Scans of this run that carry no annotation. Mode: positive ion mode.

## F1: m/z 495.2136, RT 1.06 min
mz,intensity
495.215,999
184.073,372
477.311,127
185.077,120
477.322,79
435.177,36
478.352,30
331.155,25
86.095,22
435.154,14
104.108,14
125.006,12

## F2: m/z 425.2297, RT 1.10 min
mz,intensity
425.234,999
159.116,633
187.113,486
133.066,258
408.330,251
239.150,242
408.345,211
119.088,179
133.083,143
240.154,139
214.997,131
372.295,115
362.327,113
291.165,102
169.100,97
321.099,80
321.132,80
304.912,78
291.152,76
275.156,74
233.029,68
88.113,56
149.023,55
144.093,36
381.110,29
365.179,28
89.060,28
348.024,28
158.925,19
142.107,18
131.088,17

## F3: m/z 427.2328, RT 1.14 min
mz,intensity
119.088,999
59.061,774
410.391,247
88.115,57

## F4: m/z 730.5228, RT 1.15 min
mz,intensity
274.274,999
617.190,904
624.203,610
730.530,373
457.292,338
456.300,270
333.136,231
695.469,167
659.446,163
606.274,156
491.094,140
334.255,116
415.202,64
274.253,52

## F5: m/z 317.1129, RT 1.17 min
mz,intensity
317.113,999
256.963,420
282.248,353
300.266,275
196.949,106
274.972,98
98.979,74
264.242,68
246.231,64
95.093,61
196.918,49
263.232,45
154.940,35
274.990,35
98.107,31
214.954,31
193.152,29
182.163,28
138.134,25
81.072,19
96.092,14
86.104,13
69.072,12
236.246,11

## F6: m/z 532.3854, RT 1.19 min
mz,intensity
532.391,999
515.356,231
473.204,208
403.229,88
277.215,69
233.191,41
133.084,40
104.106,37
165.088,20
515.315,20
244.172,19
476.259,19
459.235,19
281.246,18
515.421,16
184.076,14
121.061,13
293.179,13
86.100,13
321.240,12
315.200,12
303.220,12
476.250,11
221.145,10
89.060,10
147.083,9
177.104,9
283.257,9
497.357,8

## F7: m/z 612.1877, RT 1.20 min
mz,intensity
595.159,999
612.188,495
279.112,186
335.177,166
539.092,147
539.116,109
223.048,84
565.159,49
552.357,49
406.998,47
483.031,45
260.996,33
509.081,26
215.145,25

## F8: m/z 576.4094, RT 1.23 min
mz,intensity
576.402,999
277.209,114
559.388,112
133.087,98
104.107,82
559.371,81
281.181,46
266.054,45
447.269,43
180.164,37
311.277,36
516.245,31
447.243,29
233.190,21
57.078,21
559.240,16
517.302,16
516.298,16
453.174,15
321.241,12

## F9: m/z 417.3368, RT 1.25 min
mz,intensity
417.332,999
400.245,381
400.212,334
119.088,232
381.309,151
400.227,116
400.270,116
199.074,82
399.321,77
314.292,69
285.256,65
134.068,34
147.117,23
121.093,21

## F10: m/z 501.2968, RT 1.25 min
mz,intensity
501.294,999
59.063,227
466.317,65
471.247,36
274.272,28
380.913,26
124.998,15
284.170,11
184.068,9
466.367,7
442.255,7

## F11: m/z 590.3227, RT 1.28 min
mz,intensity
590.316,999
531.246,505
573.405,59
415.207,39
530.125,34
104.108,29
335.266,18
146.984,18
447.267,18
133.085,16
487.217,16
573.378,15
573.440,15
499.269,13
177.112,11
385.269,11

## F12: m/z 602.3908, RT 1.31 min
mz,intensity
544.337,999
184.072,136
526.322,79
104.107,77
542.303,44
486.279,40

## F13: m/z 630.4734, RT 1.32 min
mz,intensity
630.479,999
570.279,146
459.281,134
613.461,95
572.318,73
572.344,72
557.163,60
570.792,50
600.307,45
518.739,40
177.108,36
184.070,36
467.692,33
133.085,32
467.177,30
243.220,27
467.199,23
459.303,20
278.216,19
297.245,18
357.069,17
628.483,17
337.197,17
540.748,16
89.061,14
518.716,13
297.259,12
613.499,11
570.239,11
558.290,11
243.237,11
221.139,10
281.249,8
534.213,5
519.236,5
498.145,5

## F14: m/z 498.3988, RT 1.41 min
mz,intensity
184.073,999
498.396,651
185.076,490
186.077,354
327.201,246
481.372,168
480.334,97
133.086,64
125.000,52
89.061,45
177.112,34
86.098,28
496.752,22

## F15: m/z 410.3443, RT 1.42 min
mz,intensity
393.322,999
239.150,828
410.348,778
149.023,730
133.084,279
393.231,159
357.277,139
89.061,111
375.299,94
167.032,91
333.269,89
57.074,71
89.068,51
279.149,49
347.301,48
221.138,48
177.113,48
311.263,46
301.081,45
375.272,44
279.167,43
195.122,41
115.075,41
393.370,39
69.072,38
81.073,35
261.145,31
259.132,31
115.090,28
113.132,28
393.239,26
393.097,26
291.225,22

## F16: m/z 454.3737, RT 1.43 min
mz,intensity
454.369,999
283.174,705
437.348,590
133.085,212
149.023,172
177.112,138
89.062,112
401.351,62
452.488,44
437.322,43
419.311,42
243.235,40
195.124,36
239.153,36
419.241,32
437.259,21
419.352,21
85.108,19
113.130,16
104.109,16
401.300,15

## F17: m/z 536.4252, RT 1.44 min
mz,intensity
501.394,999
519.404,522
477.223,312
536.424,216
465.374,213
483.387,210
367.262,118
495.094,104
455.386,98
403.351,91
447.356,88
419.312,64
405.298,62
346.279,54
417.306,52
313.271,51
369.279,48
431.300,47
281.055,43
476.221,42
476.173,41
403.272,39
395.308,38
519.213,37
295.224,36
277.216,32
393.295,32
385.303,32
476.151,32
164.956,29
503.101,29
478.299,28
465.409,28
279.222,27
325.250,26
403.306,26

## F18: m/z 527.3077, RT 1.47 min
mz,intensity
468.278,999
59.063,350
502.330,279
104.108,228
386.274,182
423.243,163
219.171,134
496.338,113
478.321,105
467.270,98
337.282,97
455.193,88
161.018,79
313.275,77
346.008,70
510.318,64
497.776,63
478.269,62
430.311,59
240.103,58
338.269,55
344.286,52
327.208,51
319.194,50
443.173,48
428.357,47
184.068,43
499.227,42
287.264,38
509.312,38
509.433,38
509.280,38
449.203,36
125.000,34
86.095,31
226.214,26

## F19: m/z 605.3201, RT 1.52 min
mz,intensity
605.322,999
547.357,696
317.178,230
529.348,104
425.151,97
546.358,89
184.071,79
545.394,69
443.168,49
59.062,48
502.338,39
256.973,38
545.307,30
335.196,29
570.428,25
575.233,19
185.074,18
485.193,17
485.288,17
313.271,15
59.068,15

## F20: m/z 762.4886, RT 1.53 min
mz,intensity
762.488,999
534.288,116
478.258,45
518.326,37
496.340,34
104.107,29
475.214,26
648.409,25
184.070,22
726.422,22
515.302,21
240.101,21
419.188,20
502.339,13
744.456,13
702.289,12
162.937,10
496.361,8
485.777,8
482.739,8
478.349,8
760.521,6
295.204,6
519.322,5
184.077,5

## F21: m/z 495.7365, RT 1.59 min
mz,intensity
184.073,999
478.329,328
104.108,182
124.999,73
313.274,70
86.097,45
419.252,35
258.108,31
166.063,23

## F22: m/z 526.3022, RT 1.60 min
mz,intensity
526.299,999
509.408,703
327.206,278
184.073,121
133.089,103
473.402,97
459.235,64
203.009,63
104.107,45
177.116,39
89.059,28
86.096,28

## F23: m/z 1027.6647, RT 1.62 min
mz,intensity
1027.661,999
496.341,115
1013.647,53
991.709,39
518.327,34
1013.689,26
497.333,26
534.301,18
519.331,17
1024.388,16
1024.438,16
535.316,14
763.970,14
478.331,11
104.111,10
546.355,9
1009.639,8
1010.626,8
991.633,8
544.327,6

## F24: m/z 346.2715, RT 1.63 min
mz,intensity
346.274,999
302.040,185
258.040,128
230.027,121
302.024,104
234.111,81
329.013,72
329.082,72
154.032,66
252.999,63
131.089,61
256.019,42
91.056,38
196.041,37
95.087,26
67.058,22
172.988,17
173.122,17
149.027,16

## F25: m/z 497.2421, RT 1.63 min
mz,intensity
184.073,999
479.332,669
185.076,428
104.108,296
314.277,103
105.111,101
125.000,89
86.098,59
420.255,43
258.110,36
313.273,32
166.062,27

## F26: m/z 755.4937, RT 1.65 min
mz,intensity
755.491,999
518.320,422
496.339,366
497.344,181
519.324,174
478.330,79
459.247,71
104.108,61
184.072,51
460.249,42
507.825,21
479.332,14
386.061,13
398.054,12
498.349,12
643.315,11
462.296,11
313.267,11
520.324,10
507.313,9
598.275,9

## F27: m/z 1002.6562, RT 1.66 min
mz,intensity
1002.656,999
991.673,98
496.340,52
518.317,18
510.357,14
478.327,10
104.106,9
754.989,9
910.540,9
184.073,8
999.421,6
534.295,6

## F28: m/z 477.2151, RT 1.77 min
mz,intensity
435.166,999
229.002,597
477.213,533
183.041,253
165.030,156
379.105,148
117.011,83
147.019,50
417.159,50
271.046,29
361.097,20

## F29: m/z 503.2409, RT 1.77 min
mz,intensity
444.275,999
503.234,506
406.362,288
249.112,150
161.015,141
105.069,138
443.275,134
400.252,95
340.300,88
503.248,71
119.080,52
133.063,37
459.179,34
59.060,24

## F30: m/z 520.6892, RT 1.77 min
mz,intensity
184.072,999
503.239,665
104.108,323
502.326,300
461.253,199
518.325,125
119.085,118
105.072,105
496.346,97
124.998,94
443.267,73
504.355,56
489.789,51
459.245,50
337.281,50
457.191,49
383.185,49
369.158,48
488.287,47
511.331,44
504.258,43
60.084,42
263.132,36
505.348,35
503.306,35
503.339,35
475.218,34
466.370,33
460.244,33
86.098,32
133.067,31
121.064,29
86.105,29
342.309,29
342.184,28
249.108,27

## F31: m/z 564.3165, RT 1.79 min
mz,intensity
564.314,999
413.196,617
547.271,417
340.253,387
477.236,372
339.250,362
279.123,303
88.113,170
529.429,138
263.129,119
133.062,110
547.440,108
529.408,106
511.422,104
119.084,85
547.418,65
529.276,63
417.324,56
339.265,51
529.379,42
435.166,37
121.104,30
229.004,28
129.060,21
74.098,16
251.201,15

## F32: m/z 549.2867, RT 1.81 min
mz,intensity
549.285,999
184.072,134
59.063,101
490.253,58
504.352,44
532.218,35
185.081,30
435.175,18
531.347,15
519.249,15
489.327,14
532.185,10
104.110,7

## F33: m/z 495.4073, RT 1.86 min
mz,intensity
495.406,999
477.395,787
459.382,381
441.369,364
431.395,107
477.181,102
393.366,100
183.044,87
317.250,85
229.008,78
478.216,68
436.168,67
147.114,67
329.247,59
423.361,56
435.175,54
417.358,53
493.848,52
460.343,50
335.297,50
195.141,45
478.419,42
442.337,41
442.346,41
435.183,35
179.147,35
215.171,34
459.456,33
453.173,33
161.132,33
435.204,32
184.072,32
135.116,30
375.304,30
163.116,30
319.280,28

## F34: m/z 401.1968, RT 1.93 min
mz,intensity
401.195,999
341.184,103
289.073,43
384.218,35
365.329,34
384.257,28
281.171,24
303.212,19
184.075,15
148.119,9
240.224,6
200.076,5

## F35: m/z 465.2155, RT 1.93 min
mz,intensity
235.148,999
331.144,692
237.165,323
220.124,321
465.214,191
223.147,167
281.110,142
119.086,138
197.073,126
313.140,112
259.014,77
225.067,76
409.121,76
299.115,72
167.060,57
412.322,56
236.151,53
205.098,52
207.115,47
213.053,45
113.004,44
387.192,40
448.342,36
131.084,27
377.094,27
165.046,26
195.116,26
147.040,25
249.160,24
234.141,24
149.048,21
149.060,21
147.078,21
222.133,20
137.059,20

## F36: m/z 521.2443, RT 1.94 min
mz,intensity
503.406,999
465.177,727
467.381,654
401.194,442
259.013,430
184.072,349
503.430,305
461.202,301
479.219,278
409.110,213
213.050,191
485.397,183
405.370,142
521.237,136
492.340,135
327.288,132
461.232,122
185.077,121
195.034,85
104.108,84
414.766,82
391.361,80
467.419,79
240.105,75
510.349,73
125.000,68
405.299,65
405.400,65
375.293,63
279.228,61
321.275,58
485.411,53
478.328,53
477.217,53
475.222,53
461.298,52

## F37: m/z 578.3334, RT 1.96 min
mz,intensity
578.338,999
88.113,243
518.255,92
457.199,69
560.477,57
543.397,46
561.274,42
529.329,40
435.172,38
449.144,36
184.075,36
520.336,34
298.265,29
393.086,25
435.200,21
561.449,21
104.106,19
518.368,17
235.151,15
518.311,12
510.355,12
464.387,12
165.126,11
298.279,11
561.408,10
543.441,10
523.359,10
433.201,10
229.000,9
475.214,9
459.210,9
88.074,9
162.948,6
337.025,6
548.312,5
533.342,5

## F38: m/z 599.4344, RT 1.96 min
mz,intensity
319.193,999
599.436,830
337.204,246
512.362,155
529.318,90
219.173,80
435.176,62
364.182,59
184.073,47
470.229,43
526.284,40
59.062,38
492.346,34
597.515,33
511.366,32
546.451,26
582.175,26
582.347,26
185.076,24
104.106,22

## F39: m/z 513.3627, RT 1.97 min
mz,intensity
513.362,999
457.151,890
184.072,74
495.353,73
185.077,52
186.077,44
104.107,30
478.390,26

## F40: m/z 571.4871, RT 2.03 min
mz,intensity
372.230,999
371.226,816
133.086,324
554.432,246
177.112,182
89.060,155
134.090,77
178.115,65
221.136,51
327.199,44
328.204,42
569.625,42
283.175,41
284.178,38
512.285,38
265.163,29
90.063,28
569.666,26
222.142,22

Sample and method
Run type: pooled QC
Method: reversed phase LC-QTOF
Project: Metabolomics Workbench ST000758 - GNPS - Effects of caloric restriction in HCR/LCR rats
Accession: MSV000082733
